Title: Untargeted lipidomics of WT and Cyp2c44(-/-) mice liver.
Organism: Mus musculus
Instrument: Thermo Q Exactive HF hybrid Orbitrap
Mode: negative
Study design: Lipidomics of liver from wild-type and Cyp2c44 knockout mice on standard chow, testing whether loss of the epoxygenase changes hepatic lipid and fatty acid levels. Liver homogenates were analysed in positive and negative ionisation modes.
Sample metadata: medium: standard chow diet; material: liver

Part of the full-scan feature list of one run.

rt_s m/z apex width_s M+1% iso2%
122 404.1569 1.5e5 8 - -
122 439.1601 1.4e5 11 - -
124 223.1345 5.9e5 19 - -
126 206.9732 1.2e5 40 - -
126 340.9474 1.1e5 32 - -
128 219.8460 3.1e5 15 - -
128 215.8690 2.9e5 14 - -
128 217.8661 1.8e5 14 - -
128 267.8486 1.5e5 12 - -
129 207.1396 3.2e5 17 16 -
129 265.8515 2.1e5 14 - -
129 221.8430 2.0e5 15 - -
131 259.8166 5.8e5 15 - -
131 207.8373 5.4e5 15 - -
131 209.8344 1.7e5 15 - -
131 256.8226 1.4e5 14 - -
131 258.8194 1.2e5 14 - -
131 267.1145 1.0e5 16 - -
132 205.8403 5.3e5 15 - -
132 253.8275 1.1e5 15 - -
136 377.1735 1.2e5 15 - -
136 387.1954 1.1e5 13 - -
138 211.1345 1.3e5 36 - -
139 498.9315 2.3e5 9 - -
142 242.0828 3.8e5 13 - -
142 301.1304 3.4e5 16 17 -
143 333.2084 2.0e5 29 22 -
143 655.1489 1.2e5 11 33 -
147 628.3255 1.2e5 17 47 -
148 341.2343 7.4e5 19 20 -
149 431.1844 3.7e5 11 23 -
150 540.2740 2.7e5 19 28 -
150 267.1971 1.0e5 16 - -
152 313.2397 1.4e6 27 - -
152 311.2241 1.3e6 32 20 -
152 353.1620 1.7e5 13 - -
152 381.2658 1.0e5 47 - -
154 421.2243 6.9e5 14 27 -
154 411.1951 4.3e5 11 27 28
154 438.2141 1.6e5 12 28 -
154 489.2117 1.1e5 11 - -
155 271.0750 2.9e5 16 - -
155 535.2016 1.1e5 11 - -
156 249.1501 2.9e5 13 17 -
157 255.1972 6.3e5 11 18 -
157 400.1204 2.4e5 10 23 -
157 529.3186 2.0e5 13 33 -
157 385.1517 1.9e5 11 - -
157 355.1230 1.5e5 10 - -
157 453.1390 1.2e5 11 - -
159 291.1975 1.6e5 17 22 -
159 517.3180 1.5e5 15 32 -
160 314.2430 2.8e5 26 12 -
161 327.2188 6.5e5 16 19 -
165 373.1429 7.1e5 10 23 33
165 441.1304 3.4e5 9 17 28
165 355.2502 2.4e5 20 24 -
165 413.1821 1.8e5 11 19 -
165 425.1442 1.7e5 10 - -
165 273.0904 1.5e5 10 - -
165 363.1143 1.5e5 9 - -
165 485.3284 1.0e5 11 30 -
165 487.1207 9.8e4 9 - -
166 359.2240 1.3e6 12 25 -
166 337.2397 7.4e5 13 - -
166 303.1977 5.7e5 21 22 -
166 475.2323 1.0e5 19 - -
167 604.3256 1.1e5 12 - -
167 301.1820 1.0e5 10 - -
171 265.1485 3.7e5 11 13 -
171 338.2431 1.7e5 12 - -
171 516.2731 1.2e5 14 - -
172 323.2239 2.4e5 13 20 -
173 628.3260 1.6e5 14 30 -
175 357.2084 1.1e5 16 - -
176 279.1974 4.3e5 10 18 -
178 335.2241 3.6e5 14 24 -
178 327.2552 3.2e5 13 21 -
179 309.2084 8.9e5 18 19 -
179 269.2128 3.2e5 13 18 -
179 540.2741 3.0e5 14 27 -
180 459.2319 1.6e5 11 29 -
181 562.9574 2.4e5 15 11 -
181 239.1659 1.4e5 10 - -
184 267.1607 1.2e5 10 - -
185 369.2656 2.7e5 17 24 -
185 527.1595 1.1e5 9 34 -
186 405.2288 1.9e5 10 - -
186 225.0133 1.7e5 111 - -
186 437.2917 1.2e5 11 30 -
187 293.2132 1.2e6 13 18 2
187 337.2397 7.2e5 11 24 -
187 413.1828 3.3e5 10 23 -
187 481.1699 1.5e5 9 25 -
188 363.2555 3.1e5 18 27 -
190 408.2224 3.0e5 9 28 -
190 325.2395 7.2e5 13 21 -
190 384.2227 1.5e5 9 - -
193 315.2550 3.0e5 10 20 -
193 467.3020 1.0e5 12 28 34
194 399.2762 1.7e5 34 - -
195 610.3152 2.8e5 8 32 -
195 315.1975 2.3e5 10 21 -
195 529.3186 2.3e5 8 34 -
195 291.1974 1.5e5 11 24 -
196 373.2391 1.8e5 12 25 -
198 586.3154 1.3e6 8 30 7
198 643.2895 1.3e5 9 31 -
200 395.1534 1.0e5 9 - -
200 394.1465 9.8e4 8 - -
202 337.2395 7.0e5 9 21 -
202 522.2633 5.3e5 9 30 7
206 247.1706 1.1e5 9 - -
207 233.1550 9.8e5 8 16 -
208 361.2394 8.2e5 8 26 -
208 544.2688 7.8e5 8 28 5
208 474.2629 2.1e5 7 - -
208 417.1390 1.0e5 19 - -
209 311.1697 3.6e5 14 20 -
212 568.2682 1.1e6 8 32 -
212 586.3150 4.5e5 8 27 -
212 595.2893 1.2e5 9 35 -
212 419.2200 1.0e5 8 - -
213 363.2552 1.7e5 10 23 -
214 522.2631 2.7e5 8 36 -
214 309.1750 2.1e5 10 16 -
214 375.1198 1.2e5 8 - -
215 339.2549 3.3e5 12 29 -
215 321.2207 2.1e5 10 16 -
217 331.2288 1.6e5 15 26 -
218 498.2632 1.3e6 7 25 4
218 578.2889 6.3e5 8 34 6
218 459.2315 2.8e5 7 22 -
218 360.2247 2.4e5 17 21 -
218 515.3025 9.9e4 7 - -
219 311.1428 5.7e5 8 21 30
219 442.1458 4.5e5 7 - -
219 443.1537 3.8e5 10 29 -
219 475.3068 3.5e5 8 33 -
219 379.2054 3.4e5 7 - -
219 303.1974 2.9e5 8 23 -
219 555.2733 2.6e5 7 34 -
219 475.2650 2.4e5 13 27 12
219 325.2181 2.1e5 8 26 -
219 457.2220 2.0e5 8 - -
219 687.4635 1.8e5 7 57 -
219 418.1467 1.1e5 7 - -
219 488.1511 1.1e5 6 - -
220 335.2238 3.9e5 10 21 -
220 275.1656 3.5e5 8 20 -
220 395.1997 2.6e5 12 26 31
220 411.2160 2.5e5 8 28 -
220 426.1510 1.1e5 8 - -
221 619.2890 1.2e6 9 32 7
221 405.2288 7.7e5 12 23 -
221 612.9539 1.6e5 10 - -
223 552.2736 2.3e5 8 34 -
223 570.2832 1.1e5 8 - -
224 474.2629 7.0e5 8 - -
224 544.2686 4.6e5 8 27 -
224 473.2162 1.4e5 12 33 -
224 497.2739 1.3e5 12 - -
225 464.2920 1.3e5 7 - -
226 359.2235 9.4e5 8 - -
226 248.9608 1.9e5 64 - -
226 350.1561 9.8e4 7 - -
227 394.1459 5.0e5 8 - -
227 363.2160 3.8e5 11 26 -
227 591.4632 2.8e5 8 39 -
227 337.2395 2.3e5 8 21 -
227 440.1511 2.1e5 11 29 -
227 378.1514 1.3e5 8 38 -
228 512.2997 1.2e6 7 25 6
228 331.2050 3.3e5 9 20 31
228 554.2885 2.3e5 7 - -
228 430.1224 1.0e5 8 - -
230 538.3156 1.3e6 7 30 6
230 395.1537 7.0e5 11 23 -
230 409.2965 2.8e5 11 30 -
230 411.1486 1.2e5 8 - -
231 578.2889 2.5e5 7 39 -
231 241.1812 2.0e5 7 - -
232 355.2860 7.2e5 10 25 -
232 379.2049 4.8e5 7 26 28
232 419.1542 2.5e5 6 - -
232 411.2159 2.4e5 8 23 -
232 555.2726 2.3e5 7 39 -
232 457.2218 2.2e5 7 - -
232 531.3334 1.6e5 7 - -
232 418.1460 1.3e5 6 - -
232 687.4633 1.1e5 7 46 -
232 406.2238 1.1e5 6 - -
232 588.3301 1.0e5 6 - -
233 355.2047 3.0e5 6 - -
233 353.2006 2.2e5 6 - -
233 663.4627 1.7e5 7 52 -
233 291.1970 1.2e5 8 - -
233 528.2729 1.1e5 6 - -
234 301.2178 2.3e5 8 21 -
234 639.4634 2.2e5 9 44 -
234 387.2161 1.9e5 7 23 -
234 615.4639 1.4e5 8 46 -
235 341.2336 4.5e5 9 23 -
235 886.5608 4.5e5 6 52 -
235 507.2729 4.3e5 7 28 -
235 522.2625 1.5e5 7 - -
235 552.2733 1.3e5 6 - -
237 862.5611 1.1e6 6 67 15
237 361.2390 9.0e5 7 26 -
237 602.3022 5.1e5 8 41 44
237 335.2235 3.0e5 8 31 -
237 483.3334 2.5e5 44 - -
237 221.1547 1.7e5 8 - -
237 277.1811 1.6e5 7 - -
237 555.3537 1.3e5 52 - -
237 585.3642 1.1e5 30 - -
238 552.3096 4.6e5 7 30 -
238 878.5564 2.7e5 7 44 -
238 416.2925 1.3e5 7 - -
239 317.2128 9.7e5 15 21 -
239 680.3181 8.9e5 8 36 8
239 450.2630 3.8e5 8 27 -
239 910.5609 3.1e5 9 59 -
239 395.2805 1.5e5 11 - -
239 726.3101 1.5e5 7 50 -
239 629.3206 1.3e5 7 - -
239 696.2924 1.0e5 7 - -
242 443.1539 2.3e5 6 - -
242 621.3045 2.0e5 8 - -
242 554.2882 1.1e5 6 - -
243 353.2702 7.0e5 15 22 -
243 321.2440 2.9e5 8 31 -
243 582.2841 2.1e5 6 - -
243 508.3097 1.6e5 6 - -
243 608.2387 1.5e5 7 - -
245 592.2656 1.0e6 8 29 8
245 524.0626 5.5e5 8 31 -
245 1574.8486 4.0e5 5 86 -
245 624.2022 2.9e5 6 37 -
245 1071.5455 2.4e5 6 54 -
245 299.2597 2.0e5 20 - -
245 571.3849 1.4e5 48 - -
245 431.1926 1.2e5 80 - -
245 495.3335 1.1e5 75 - -
246 1017.5956 5.5e5 6 58 -
246 524.5077 5.3e5 10 28 -
246 249.1496 3.6e5 8 - -
246 315.1970 3.5e5 7 28 -
246 267.1966 2.9e5 7 - -
246 397.2266 2.3e5 6 - -
246 419.1934 1.3e5 109 - -
247 524.4995 4.8e5 8 30 -
247 427.3067 3.2e5 30 - -
247 371.2807 2.3e5 19 - -
247 524.3650 1.8e5 9 - -
247 553.3751 1.5e5 82 - -
247 469.3170 1.4e5 42 - -
247 419.1539 1.4e5 11 - -
247 387.2034 1.4e5 128 - -
247 355.2047 1.2e5 13 - -
247 515.3589 1.1e5 32 - -
247 217.0718 1.1e5 41 - -
247 537.3436 1.0e5 28 - -
248 433.2215 1.1e5 5 - -
248 497.3126 1.1e5 42 - -
248 301.2179 1.0e5 15 - -
249 1131.6639 6.5e5 7 71 30
249 1091.6109 6.2e5 6 62 27
249 656.3179 5.1e5 7 34 -
249 552.3098 4.5e5 8 34 -
249 578.3016 3.0e5 6 42 42
249 528.3091 2.8e5 6 - -
249 886.5610 2.2e5 7 - -
249 584.8010 2.0e5 6 - -
249 591.8925 1.8e5 6 - -
249 485.3489 1.8e5 31 - -
249 569.3688 1.6e5 32 - -
249 499.3285 1.3e5 23 - -
249 611.3806 1.0e5 28 - -
249 459.2241 1.0e5 91 - -
250 1155.6639 7.7e5 6 70 -
250 397.2962 5.1e5 20 28 -
250 1179.6622 2.8e5 5 - -
250 436.2529 2.7e5 6 - -
250 602.3021 2.0e5 5 46 -
250 469.2962 1.8e5 6 38 -
250 588.5940 1.7e5 6 - -
250 381.2652 1.5e5 7 - -
250 543.3909 1.2e5 40 - -
250 479.3380 1.0e5 23 - -
252 311.2235 8.2e5 7 - -
252 325.1848 7.0e5 13 19 14
252 327.2546 5.6e5 9 22 -
252 507.2729 4.8e5 7 29 -
252 680.3179 4.1e5 6 - -
252 457.3179 2.1e5 27 30 -
252 513.3433 2.0e5 40 - -
252 465.3224 1.5e5 19 - -
252 455.3023 1.3e5 35 - -
252 523.3646 1.3e5 72 - -
253 439.3065 2.7e5 19 36 -
253 391.2858 1.8e5 8 - -
253 385.2602 1.5e5 14 - -
253 441.2524 1.3e5 5 - -
253 387.2165 1.1e5 12 - -
254 365.2700 9.9e5 8 23 -
254 838.5611 3.8e5 6 45 -
254 321.2346 2.7e5 13 - -
254 561.0135 2.6e5 6 - -
254 969.5956 2.5e5 5 56 -
254 556.3251 1.3e5 6 - -
255 632.3179 7.5e5 7 36 -
255 504.3099 6.3e5 6 30 -
255 554.3022 4.5e5 6 30 36
255 862.5608 3.0e5 10 62 -
255 385.2966 2.3e5 15 34 -
255 663.4640 1.7e5 5 - -
255 1562.9456 1.5e5 5 - -
255 678.3103 1.5e5 5 - -
255 583.3851 1.3e5 24 - -
256 250.1449 7.7e5 6 - -
256 293.1798 3.6e5 7 - -
256 457.2214 1.6e5 7 - -
256 485.2780 1.2e5 6 - -
256 285.0985 1.1e5 89 - -
256 687.4636 1.1e5 5 - -
257 1049.5643 1.0e6 6 68 23
257 497.3491 2.7e5 46 36 -
257 521.3094 2.5e5 7 - -
257 425.2918 2.1e5 43 - -
257 303.2335 2.1e5 19 - -
257 557.3699 1.6e5 24 - -
257 844.5141 1.6e5 6 - -
257 539.3585 1.5e5 59 - -
257 379.2049 1.5e5 7 - -
257 868.5138 1.2e5 5 - -
257 413.2912 1.2e5 19 - -
257 1544.8981 1.1e5 5 118 -
257 509.3490 1.1e5 43 - -
257 299.2235 9.8e4 76 - -
259 321.2440 1.0e6 7 22 -
259 1001.5646 6.5e5 7 62 15
259 592.2656 4.6e5 7 29 -
259 489.2775 1.8e5 6 - -
259 214.9693 1.1e5 73 - -
259 600.2038 1.1e5 5 - -
260 568.2651 3.5e5 8 31 -
260 524.4918 1.7e5 7 - -
261 499.3074 2.9e5 5 - -
261 662.9510 2.2e5 7 - -
261 389.2340 2.1e5 7 - -
261 359.2234 2.0e5 7 - -
261 423.3122 1.8e5 49 - -
261 1068.6145 1.1e5 5 - -
261 538.2943 1.0e5 6 - -
262 528.3086 1.3e5 7 - -
262 977.5649 1.2e5 5 - -
262 483.2955 9.8e4 12 - -
263 369.3015 1.1e6 7 25 -
263 395.3172 3.4e5 9 27 -
263 656.3181 2.9e5 6 - -
263 578.3028 1.3e5 5 - -
263 498.3214 1.1e5 5 - -
264 544.2664 3.4e5 7 26 -
264 953.5647 2.1e5 5 - -
264 468.3330 2.0e5 6 - -
264 305.1765 1.1e5 17 - -
264 430.3166 9.9e4 8 - -
266 325.1850 5.3e5 6 19 -
266 493.2635 4.8e5 6 32 -
266 311.2601 4.8e5 6 19 -
266 381.3019 4.5e5 7 24 -
266 552.2739 3.8e5 6 - -
266 335.2238 1.5e5 8 - -
267 534.2837 1.2e5 12 - -
267 525.3049 1.2e5 11 - -
268 317.2129 3.4e5 11 20 -
268 371.3175 2.2e5 9 29 -
268 426.2695 1.2e5 5 43 -
269 411.3122 7.8e5 9 27 -
269 594.2810 1.0e5 5 - -
270 469.3540 6.3e5 11 33 -
270 568.2654 3.4e5 8 26 -
270 1001.5645 2.2e5 6 - -
270 453.3226 1.4e5 84 - -
270 429.3227 1.2e5 26 - -
270 1027.5794 1.0e5 5 - -
270 583.3475 1.0e5 26 - -
271 1019.6117 9.0e5 6 52 17
271 1083.6641 8.1e5 5 60 -
271 632.3182 6.2e5 7 33 -
271 379.2860 4.2e5 8 26 -
271 504.3097 3.8e5 7 23 -
271 371.2597 3.5e5 12 23 -
271 554.3026 3.5e5 7 - -
271 412.2534 2.5e5 6 40 -
271 243.1966 2.3e5 7 - -
271 564.5742 1.9e5 4 - -
271 788.9759 1.6e5 6 - -
271 200.1197 1.3e5 199 - -
